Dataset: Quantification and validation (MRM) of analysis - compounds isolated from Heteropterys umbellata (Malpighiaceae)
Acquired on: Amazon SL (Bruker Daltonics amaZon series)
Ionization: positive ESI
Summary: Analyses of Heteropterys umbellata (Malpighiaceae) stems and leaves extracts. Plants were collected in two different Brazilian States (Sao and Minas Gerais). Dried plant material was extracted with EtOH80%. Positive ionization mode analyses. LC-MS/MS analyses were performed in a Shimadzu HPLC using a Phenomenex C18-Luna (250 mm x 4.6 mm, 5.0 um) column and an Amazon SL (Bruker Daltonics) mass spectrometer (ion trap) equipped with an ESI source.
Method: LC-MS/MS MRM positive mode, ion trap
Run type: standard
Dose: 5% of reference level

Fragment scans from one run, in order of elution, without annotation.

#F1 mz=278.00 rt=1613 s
strong (>30%): 278.05
medium (5-30%): 276.14

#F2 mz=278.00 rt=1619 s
strong (>30%): 278.00
medium (5-30%): 276.12 276.40

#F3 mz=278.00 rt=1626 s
strong (>30%): 276.40 278.08
medium (5-30%): 276.12

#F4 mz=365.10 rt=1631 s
strong (>30%): 365.11
medium (5-30%): 363.11 363.28

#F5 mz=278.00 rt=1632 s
strong (>30%): 276.05 278.09

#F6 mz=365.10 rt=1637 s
strong (>30%): 365.17
medium (5-30%): 363.05 363.27

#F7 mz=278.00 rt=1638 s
strong (>30%): 276.09 278.08
medium (5-30%): 276.28

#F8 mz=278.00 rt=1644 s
strong (>30%): 141.90 276.10 278.06 278.32
medium (5-30%): 276.27

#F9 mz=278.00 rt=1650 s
strong (>30%): 141.90 275.95 277.90 278.32

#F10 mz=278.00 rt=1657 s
strong (>30%): 276.09 278.00
medium (5-30%): 278.20

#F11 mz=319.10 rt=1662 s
strong (>30%): 317.27 318.80

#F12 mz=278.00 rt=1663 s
strong (>30%): 276.10 278.06
medium (5-30%): 276.34 278.20

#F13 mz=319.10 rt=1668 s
strong (>30%): 319.04 319.27
medium (5-30%): 316.52 318.80

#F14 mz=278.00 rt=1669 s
strong (>30%): 276.09 277.86 278.09
medium (5-30%): 276.33

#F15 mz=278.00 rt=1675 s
strong (>30%): 276.11 278.08

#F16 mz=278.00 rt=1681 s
strong (>30%): 276.10 278.01
medium (5-30%): 278.16
weak (<5%): 276.38

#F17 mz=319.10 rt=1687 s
strong (>30%): 317.15 319.02
medium (5-30%): 308.93
weak (<5%): 319.28

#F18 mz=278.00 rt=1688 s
strong (>30%): 276.00 278.04
medium (5-30%): 276.27

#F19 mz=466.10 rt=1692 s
strong (>30%): 465.13 466.27 466.53
medium (5-30%): 465.27 465.40

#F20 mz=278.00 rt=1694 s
strong (>30%): 278.05
medium (5-30%): 275.99 276.28

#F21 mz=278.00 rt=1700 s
strong (>30%): 278.10
medium (5-30%): 276.13

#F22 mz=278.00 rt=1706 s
strong (>30%): 276.10 277.84 278.12
medium (5-30%): 278.33

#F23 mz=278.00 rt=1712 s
strong (>30%): 276.06 278.03
medium (5-30%): 278.24

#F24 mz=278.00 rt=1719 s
strong (>30%): 277.97
medium (5-30%): 275.78 276.06 278.25
weak (<5%): 276.29 278.36

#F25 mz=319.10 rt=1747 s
strong (>30%): 317.27
medium (5-30%): 318.73

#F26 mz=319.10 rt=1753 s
strong (>30%): 317.27

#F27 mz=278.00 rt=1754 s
strong (>30%): 277.97
weak (<5%): 276.06 278.40

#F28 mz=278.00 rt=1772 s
strong (>30%): 277.98
medium (5-30%): 276.15 278.17
weak (<5%): 275.74 276.42 277.67

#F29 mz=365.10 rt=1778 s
strong (>30%): 365.19
medium (5-30%): 364.89 365.30
weak (<5%): 363.12

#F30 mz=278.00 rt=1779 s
strong (>30%): 277.97
weak (<5%): 275.74 276.46 277.66

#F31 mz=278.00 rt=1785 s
strong (>30%): 277.96
weak (<5%): 276.12 276.49

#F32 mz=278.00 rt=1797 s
strong (>30%): 276.18 278.01 278.29
medium (5-30%): 275.65

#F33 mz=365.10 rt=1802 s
strong (>30%): 363.15 365.17

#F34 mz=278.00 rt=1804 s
strong (>30%): 276.27 277.96 278.18
medium (5-30%): 275.52

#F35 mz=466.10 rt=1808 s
strong (>30%): 465.38
medium (5-30%): 466.56

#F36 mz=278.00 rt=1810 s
strong (>30%): 278.01
medium (5-30%): 275.52 275.93 276.28 278.24

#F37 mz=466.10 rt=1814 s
strong (>30%): 466.14
medium (5-30%): 463.99 465.78

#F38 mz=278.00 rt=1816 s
strong (>30%): 278.03
medium (5-30%): 275.93 276.15 278.31

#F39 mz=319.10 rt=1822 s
strong (>30%): 319.10

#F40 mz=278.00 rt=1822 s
strong (>30%): 278.05
medium (5-30%): 276.13 278.23

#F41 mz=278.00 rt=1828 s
strong (>30%): 277.92
medium (5-30%): 276.28 278.19

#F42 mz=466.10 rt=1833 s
strong (>30%): 464.87 465.10
medium (5-30%): 466.07

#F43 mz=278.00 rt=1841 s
strong (>30%): 278.03
medium (5-30%): 276.10 278.13 278.38

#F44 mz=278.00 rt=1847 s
strong (>30%): 278.11
medium (5-30%): 276.05

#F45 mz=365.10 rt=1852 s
strong (>30%): 365.25
medium (5-30%): 363.15

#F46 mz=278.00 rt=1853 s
strong (>30%): 275.98 278.13

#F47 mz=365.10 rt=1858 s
strong (>30%): 365.19
medium (5-30%): 363.03 365.29

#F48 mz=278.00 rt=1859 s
strong (>30%): 275.97 277.92 278.15
medium (5-30%): 277.65

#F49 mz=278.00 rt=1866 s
strong (>30%): 277.92
medium (5-30%): 276.14 277.65

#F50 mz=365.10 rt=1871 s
strong (>30%): 365.16
medium (5-30%): 362.94 363.20

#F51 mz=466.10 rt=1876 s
strong (>30%): 463.93 464.27 465.87
medium (5-30%): 466.10

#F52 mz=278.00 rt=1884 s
strong (>30%): 278.03
medium (5-30%): 276.24 277.76 278.23

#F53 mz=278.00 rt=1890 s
strong (>30%): 275.91 276.25 278.00
medium (5-30%): 278.22

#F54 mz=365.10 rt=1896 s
strong (>30%): 363.11 365.14
weak (<5%): 365.38

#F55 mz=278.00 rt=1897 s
strong (>30%): 275.91 276.24 277.97 278.19

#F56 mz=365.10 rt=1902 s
strong (>30%): 365.19
medium (5-30%): 363.12

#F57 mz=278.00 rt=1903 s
strong (>30%): 276.16 278.10

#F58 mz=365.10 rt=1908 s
strong (>30%): 365.20

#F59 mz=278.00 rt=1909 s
strong (>30%): 276.13 277.99 278.15
medium (5-30%): 275.88

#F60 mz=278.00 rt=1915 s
strong (>30%): 277.99
medium (5-30%): 275.87 276.11 278.18

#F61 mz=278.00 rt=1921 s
strong (>30%): 278.01 278.25
medium (5-30%): 276.08
weak (<5%): 275.75

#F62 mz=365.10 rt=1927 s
strong (>30%): 362.18 365.17
medium (5-30%): 365.30
weak (<5%): 362.99

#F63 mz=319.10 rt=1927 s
strong (>30%): 317.13 319.07

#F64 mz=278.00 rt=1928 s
strong (>30%): 277.94 278.25
medium (5-30%): 276.21

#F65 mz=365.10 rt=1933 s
strong (>30%): 365.20
weak (<5%): 362.99

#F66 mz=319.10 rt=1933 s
strong (>30%): 316.87
medium (5-30%): 317.15
weak (<5%): 319.20

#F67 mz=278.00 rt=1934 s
strong (>30%): 276.23 277.89
medium (5-30%): 278.15

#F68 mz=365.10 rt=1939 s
strong (>30%): 365.17
medium (5-30%): 363.19 365.36

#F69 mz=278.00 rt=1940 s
strong (>30%): 276.07 278.05

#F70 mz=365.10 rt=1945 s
strong (>30%): 365.15
medium (5-30%): 363.24 365.36

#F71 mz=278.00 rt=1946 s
strong (>30%): 276.06 278.07
medium (5-30%): 278.30

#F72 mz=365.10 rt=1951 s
strong (>30%): 363.25 365.16
medium (5-30%): 363.00 365.35

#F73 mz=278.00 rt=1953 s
strong (>30%): 278.11
medium (5-30%): 276.08
weak (<5%): 278.39

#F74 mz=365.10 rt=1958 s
strong (>30%): 363.25 365.14 365.35

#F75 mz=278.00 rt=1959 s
strong (>30%): 276.08 278.10

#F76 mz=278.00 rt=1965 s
strong (>30%): 276.08
medium (5-30%): 277.93 278.14

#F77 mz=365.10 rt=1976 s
strong (>30%): 365.14
medium (5-30%): 362.99 364.92 365.37

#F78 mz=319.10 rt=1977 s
strong (>30%): 317.10 319.06

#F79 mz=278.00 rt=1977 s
strong (>30%): 278.08
medium (5-30%): 275.94 278.35

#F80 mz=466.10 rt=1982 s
strong (>30%): 465.09 465.32 466.40
medium (5-30%): 465.97
weak (<5%): 464.76

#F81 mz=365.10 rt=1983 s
strong (>30%): 365.13
medium (5-30%): 362.99 365.33

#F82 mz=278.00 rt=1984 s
strong (>30%): 278.08
medium (5-30%): 275.99 278.30

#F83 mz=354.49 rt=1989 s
strong (>30%): 331.31
medium (5-30%): 295.33 313.23 331.70 335.16 354.27
weak (<5%): 99.48 129.26 265.01 313.64 322.82 332.22 335.49 354.63

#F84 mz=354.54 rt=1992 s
strong (>30%): 331.29
medium (5-30%): 295.26 313.22 331.69 335.21 354.28
weak (<5%): 111.24 139.16 147.04 181.00 223.04 332.18 354.71

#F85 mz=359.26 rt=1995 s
strong (>30%): 359.33
weak (<5%): 180.79 209.07 212.90 239.20 244.07 295.30 311.16 313.22 329.21 331.21 332.35 332.73 341.23

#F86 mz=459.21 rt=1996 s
strong (>30%): 196.97 224.88 253.04 255.12 256.07 269.09 296.96 299.04 301.02 311.14 329.31 385.09 423.25 441.13

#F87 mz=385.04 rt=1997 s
strong (>30%): 196.95 252.82 278.82 325.19
medium (5-30%): 156.20 179.19 193.07 197.42
weak (<5%): 253.28 267.05 279.28

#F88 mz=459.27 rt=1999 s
strong (>30%): 193.02 237.08 251.06 253.07 269.00 283.13 293.07 311.10 327.11 329.19 385.05 416.98 423.39 441.18

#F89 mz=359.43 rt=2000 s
strong (>30%): 359.32
medium (5-30%): 331.22 359.70
weak (<5%): 197.06 208.97 209.94 251.20 255.08 271.05 285.04 311.22 329.26 331.66 341.17

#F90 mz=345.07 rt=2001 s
strong (>30%): 196.98 270.99 345.15
medium (5-30%): 137.03 141.20 152.94 179.00 211.94 212.96 241.82 271.37 284.07 291.07 327.17

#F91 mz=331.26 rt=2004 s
strong (>30%): 331.27
medium (5-30%): 129.07 313.29 331.59
weak (<5%): 254.95 301.95 312.20 313.69

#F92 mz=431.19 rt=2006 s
strong (>30%): 196.99 208.97 211.06 223.01 271.08 283.02 339.19 345.15 357.11 413.15
medium (5-30%): 267.11 311.25 327.00 421.70

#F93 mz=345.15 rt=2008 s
strong (>30%): 196.96 270.99 327.15 345.09
medium (5-30%): 139.07 162.98 179.08 181.07 210.92 271.35 272.07 291.07 313.07 328.32

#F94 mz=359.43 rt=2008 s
strong (>30%): 341.20 359.29
medium (5-30%): 183.07 195.07 213.07 311.31 359.77
weak (<5%): 195.45 213.47 341.63
